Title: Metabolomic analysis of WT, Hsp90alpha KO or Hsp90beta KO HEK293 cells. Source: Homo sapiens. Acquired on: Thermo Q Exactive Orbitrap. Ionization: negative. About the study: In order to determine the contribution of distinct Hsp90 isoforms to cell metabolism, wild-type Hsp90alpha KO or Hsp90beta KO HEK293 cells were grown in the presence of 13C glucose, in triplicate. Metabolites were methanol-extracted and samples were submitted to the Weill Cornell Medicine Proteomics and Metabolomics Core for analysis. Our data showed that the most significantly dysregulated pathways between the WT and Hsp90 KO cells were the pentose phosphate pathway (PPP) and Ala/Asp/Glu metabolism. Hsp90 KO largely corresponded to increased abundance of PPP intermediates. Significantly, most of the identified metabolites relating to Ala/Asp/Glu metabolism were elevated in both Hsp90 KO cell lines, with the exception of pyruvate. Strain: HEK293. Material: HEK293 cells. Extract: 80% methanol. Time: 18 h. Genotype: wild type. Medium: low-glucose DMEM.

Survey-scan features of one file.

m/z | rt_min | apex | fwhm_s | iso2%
880.803 | 12.50 | 1.6e5 | 28 | -
96.995 | 12.50 | 1.3e5 | 21 | -
123.009 | 12.50 | 1.3e5 | 315 | -
128.010 | 12.50 | 1.2e5 | 185 | -
241.217 | 12.50 | 9.9e4 | 11 | -
436.828 | 12.50 | 8.2e4 | 11 | -
262.032 | 12.50 | 6.7e4 | 20 | -
264.059 | 12.50 | 6.4e4 | 6 | -
638.781 | 12.50 | 3.1e4 | 10 | -
460.996 | 12.52 | 8.8e4 | 24 | -
978.784 | 12.52 | 8.0e4 | 17 | -
588.861 | 12.52 | 6.3e4 | 15 | -
142.014 | 12.52 | 5.7e4 | 17 | -
139.017 | 12.54 | 1.2e5 | 107 | -
222.077 | 12.54 | 7.9e4 | 306 | -
97.029 | 12.54 | 6.2e4 | 17 | -
489.993 | 12.56 | 8.4e4 | 11 | -
173.118 | 12.56 | 6.9e4 | 11 | -
234.158 | 12.56 | 6.5e4 | 19 | -
346.056 | 12.56 | 5.2e4 | 14 | -
90.011 | 12.56 | 4.9e4 | 27 | -
96.987 | 12.58 | 7.3e4 | 34 | -
141.092 | 12.58 | 5.4e4 | 12 | -
137.941 | 12.58 | 5.4e4 | 15 | -
163.040 | 12.58 | 4.8e4 | 297 | -
155.002 | 12.60 | 4.2e5 | 11 | -
289.115 | 12.60 | 1.8e5 | 12 | -
514.824 | 12.60 | 7.5e4 | 32 | -
99.045 | 12.60 | 7.0e4 | 56 | -
182.046 | 12.60 | 5.6e4 | 15 | -
632.786 | 12.60 | 5.4e4 | 15 | -
454.976 | 12.60 | 5.3e4 | 14 | -
108.045 | 12.60 | 4.1e4 | 20 | -
356.999 | 12.62 | 3.1e5 | 23 | -
408.108 | 12.62 | 1.9e5 | 14 | -
99.009 | 12.62 | 1.9e5 | 7 | -
339.036 | 12.62 | 1.7e5 | 29 | -
127.051 | 12.62 | 8.6e4 | 305 | -
387.092 | 12.62 | 7.3e4 | 11 | -
573.968 | 12.62 | 6.9e4 | 29 | -
